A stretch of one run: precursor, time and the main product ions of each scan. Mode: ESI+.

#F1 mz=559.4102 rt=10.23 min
{"msms": {"93.0434": 10,"95.0610": 9,"105.0433": 13,"121.0751": 12,"133.0795": 9,"137.0741": 8,"159.0946": 15,"161.1093": 12,"301.2012": 14,"303.2186": 8,"307.1957": 22,"556.4403": 13,"557.4511": 27,"559.4097": 999}}

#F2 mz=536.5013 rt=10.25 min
{"msms": {"94.0375": 28,"250.2402": 76,"256.2522": 31,"262.2398": 999,"263.2429": 218,"264.2498": 28,"280.2514": 175,"281.2539": 44,"518.4907": 29}}

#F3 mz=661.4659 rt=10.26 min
{"msms": {"179.0507": 31,"207.0473": 62,"225.0600": 333,"434.2449": 43,"437.2054": 36,"489.3154": 41,"546.3735": 103,"547.3794": 37,"549.3340": 104,"601.4460": 115,"602.4481": 53,"658.5007": 578,"659.5058": 244,"661.4658": 999}}

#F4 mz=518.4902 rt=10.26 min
{"msms": {"94.0371": 62,"109.0710": 51,"121.0761": 47,"250.2417": 67,"256.2525": 79,"262.2399": 999,"263.2433": 157,"280.2498": 228,"281.2542": 53,"500.4762": 73,"502.5092": 54,"515.3512": 130,"516.3485": 43,"516.3919": 85}}

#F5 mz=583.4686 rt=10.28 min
{"msms": {"121.0786": 11,"282.2686": 12,"323.1881": 11,"324.1932": 26,"325.2051": 58,"326.2054": 13,"327.2192": 53,"328.2259": 12,"329.2007": 28,"580.4451": 69,"580.6402": 18,"581.4512": 151,"581.6352": 16,"583.4677": 999}}

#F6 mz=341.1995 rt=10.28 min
{"msms": {"93.0398": 66,"95.0541": 46,"105.0432": 51,"107.0606": 52,"131.0615": 47,"133.0752": 39,"147.0603": 40,"149.0787": 50,"157.0785": 61,"161.1130": 59,"209.0660": 42,"301.1634": 40,"339.1850": 187,"341.2005": 999}}

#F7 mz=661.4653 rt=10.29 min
{"msms": {"101.0440": 51,"207.0509": 53,"225.0603": 205,"331.2498": 47,"373.2300": 90,"374.2339": 93,"489.3185": 61,"549.3356": 101,"550.3416": 52,"601.4426": 123,"602.4495": 57,"658.5103": 385,"659.5156": 153,"661.4656": 999}}

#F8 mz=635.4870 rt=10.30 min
{"msms": {"121.0769": 5,"147.0940": 5,"205.0703": 5,"295.1758": 12,"353.2219": 87,"354.2250": 26,"356.3371": 6,"579.4365": 8,"593.4322": 10,"632.4844": 8,"632.6014": 6,"633.4398": 13,"633.4974": 11,"635.4865": 999}}

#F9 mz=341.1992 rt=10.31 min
{"msms": {"121.0767": 71,"131.0650": 46,"135.0627": 77,"149.0755": 55,"150.0358": 55,"157.0843": 68,"175.0930": 51,"339.1819": 189,"341.2001": 999}}

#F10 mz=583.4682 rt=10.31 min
{"msms": {"119.0618": 31,"282.2670": 41,"296.3201": 31,"323.1878": 52,"324.1940": 69,"324.3512": 28,"325.2032": 122,"327.2195": 72,"329.1977": 68,"580.4407": 240,"580.6374": 67,"581.2855": 29,"581.4517": 566,"583.4686": 999}}

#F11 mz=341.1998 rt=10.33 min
{"msms": {"122.0421": 51,"133.0776": 47,"199.1288": 49,"339.1820": 151,"341.1990": 999}}

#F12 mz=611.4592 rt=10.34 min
{"msms": {"325.2057": 38,"327.2194": 47,"352.3834": 33,"353.2001": 185,"355.2178": 318,"356.2186": 80,"357.2300": 71,"608.4409": 56,"608.4724": 79,"608.6733": 120,"609.3569": 30,"609.4496": 520,"609.6771": 61,"611.4614": 999}}

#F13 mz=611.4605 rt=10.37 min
{"msms": {"327.2185": 54,"341.1953": 24,"353.2021": 331,"354.2042": 74,"355.2157": 414,"356.2190": 79,"357.2275": 50,"359.2207": 29,"551.4451": 30,"608.4728": 136,"608.6708": 105,"609.4490": 593,"609.6711": 43,"611.4615": 999}}

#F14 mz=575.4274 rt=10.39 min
{"msms": {"119.0613": 8,"186.0468": 12,"317.2374": 7,"321.1785": 27,"323.1866": 32,"351.1656": 29,"352.1704": 10,"463.2991": 214,"464.3046": 98,"465.3075": 9,"572.4590": 12,"572.5156": 12,"573.4496": 36,"575.4264": 999}}

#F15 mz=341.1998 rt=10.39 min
{"msms": {"95.0553": 45,"111.0562": 54,"143.0659": 43,"161.0751": 44,"173.0147": 42,"285.2205": 49,"339.1863": 188,"341.1994": 999}}

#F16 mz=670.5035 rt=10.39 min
{"msms": {"109.0748": 42,"147.0933": 32,"147.9904": 33,"161.1118": 59,"381.3447": 59,"383.3585": 40,"417.3030": 64,"446.2445": 92,"447.2517": 33,"558.3746": 192,"559.3762": 89,"667.5165": 92,"668.5123": 66,"670.5035": 999}}

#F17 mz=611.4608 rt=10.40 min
{"msms": {"107.0595": 22,"324.1912": 32,"353.1998": 273,"354.2045": 37,"355.2166": 252,"356.2197": 61,"357.2320": 58,"359.2187": 25,"551.4382": 38,"608.4699": 77,"608.6667": 94,"609.4480": 224,"609.6716": 70,"611.4629": 999}}

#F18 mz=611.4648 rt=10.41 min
{"msms": {"135.0958": 15,"296.3182": 18,"324.1925": 34,"327.2183": 18,"353.2030": 109,"354.2000": 33,"355.2165": 259,"356.2195": 77,"357.2319": 48,"608.4683": 77,"608.6712": 94,"609.4481": 172,"609.6727": 47,"611.4634": 999}}

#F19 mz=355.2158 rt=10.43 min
{"msms": {"129.0395": 139,"130.0466": 106,"189.0011": 84,"355.2159": 999}}

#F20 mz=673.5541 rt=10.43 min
{"msms": {"135.0944": 400,"147.0960": 637,"149.1117": 412,"161.1105": 568,"175.1256": 395,"226.1626": 255,"355.2123": 331,"381.3454": 709,"382.3468": 297,"383.3567": 457,"563.3578": 680,"670.5026": 866,"671.5047": 999,"671.5913": 280}}

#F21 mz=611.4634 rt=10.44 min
{"msms": {"296.3247": 12,"352.3880": 14,"353.1998": 62,"354.2057": 15,"355.2161": 185,"356.2204": 52,"357.2300": 61,"358.2356": 12,"359.2233": 14,"608.4222": 210,"608.6732": 47,"609.4343": 140,"609.6780": 24,"611.4625": 999}}

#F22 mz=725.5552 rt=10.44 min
{"msms": {"104.0809": 16,"147.0943": 14,"337.2612": 23,"409.2666": 25,"469.3092": 364,"470.3117": 89,"471.3172": 14,"593.5159": 19,"665.5117": 34,"666.5233": 16,"685.4375": 45,"686.4465": 20,"723.5042": 14,"725.5544": 999}}

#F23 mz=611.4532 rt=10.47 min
{"msms": {"327.2205": 12,"352.1917": 12,"353.2006": 56,"354.2058": 20,"355.2168": 89,"356.2182": 38,"357.2321": 261,"358.2354": 51,"359.2393": 12,"608.4228": 184,"608.6705": 22,"609.4409": 162,"609.6743": 19,"611.4498": 999}}

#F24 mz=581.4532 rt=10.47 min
{"msms": {"109.0736": 7,"121.0772": 6,"239.2223": 6,"323.1880": 37,"324.1914": 10,"325.2039": 35,"326.2059": 8,"418.2410": 5,"474.3070": 7,"562.4560": 9,"578.4271": 10,"578.5107": 6,"579.4374": 171,"581.4528": 999}}

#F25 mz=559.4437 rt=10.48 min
{"msms": {"105.0432": 58,"121.0771": 65,"135.0918": 73,"147.0945": 53,"159.0950": 60,"203.0986": 318,"266.2716": 67,"284.2791": 80,"307.1933": 58,"459.3511": 999,"460.3564": 337,"538.5137": 71,"539.5226": 117,"557.4479": 125}}

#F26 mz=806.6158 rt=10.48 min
{"msms": {"104.0816": 7,"132.0796": 6,"802.6241": 10,"803.6245": 47,"804.6274": 19,"806.6155": 999}}

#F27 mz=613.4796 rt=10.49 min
{"msms": {"307.1910": 6,"327.2188": 6,"355.2164": 76,"356.2169": 13,"357.2318": 289,"358.2342": 72,"359.2351": 11,"610.4550": 8,"611.4501": 236,"613.4792": 999}}

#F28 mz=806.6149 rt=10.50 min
{"msms": {"104.0809": 7,"184.0553": 6,"376.3109": 5,"496.3276": 5,"802.6201": 6,"803.6229": 26,"804.6275": 13,"806.6148": 999}}

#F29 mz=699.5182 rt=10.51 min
{"msms": {"97.0734": 111,"147.0953": 58,"149.1114": 53,"255.1976": 75,"311.2634": 61,"315.2155": 54,"355.2159": 999,"356.2205": 230,"409.3754": 97,"639.4958": 954,"640.4996": 444,"641.5049": 90,"696.5419": 77,"699.5189": 518}}

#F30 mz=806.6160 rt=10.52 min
{"msms": {"104.0810": 9,"184.0543": 7,"496.3226": 7,"802.6222": 9,"803.6334": 30,"804.6286": 15,"806.6154": 999}}

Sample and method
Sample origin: Sarcophyton glaucum
Acquired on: maXis
Latitude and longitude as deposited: 7.26 N, 134.52 E
Genotype: clade F
Extract: dichloromethane-methanol (1:1)
Method: C18 reverse phase, ESI positive, maXis
Material: soft coral tissue, dried
Data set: Sarcophyton coral samples from Palau
Tags: coral
Repository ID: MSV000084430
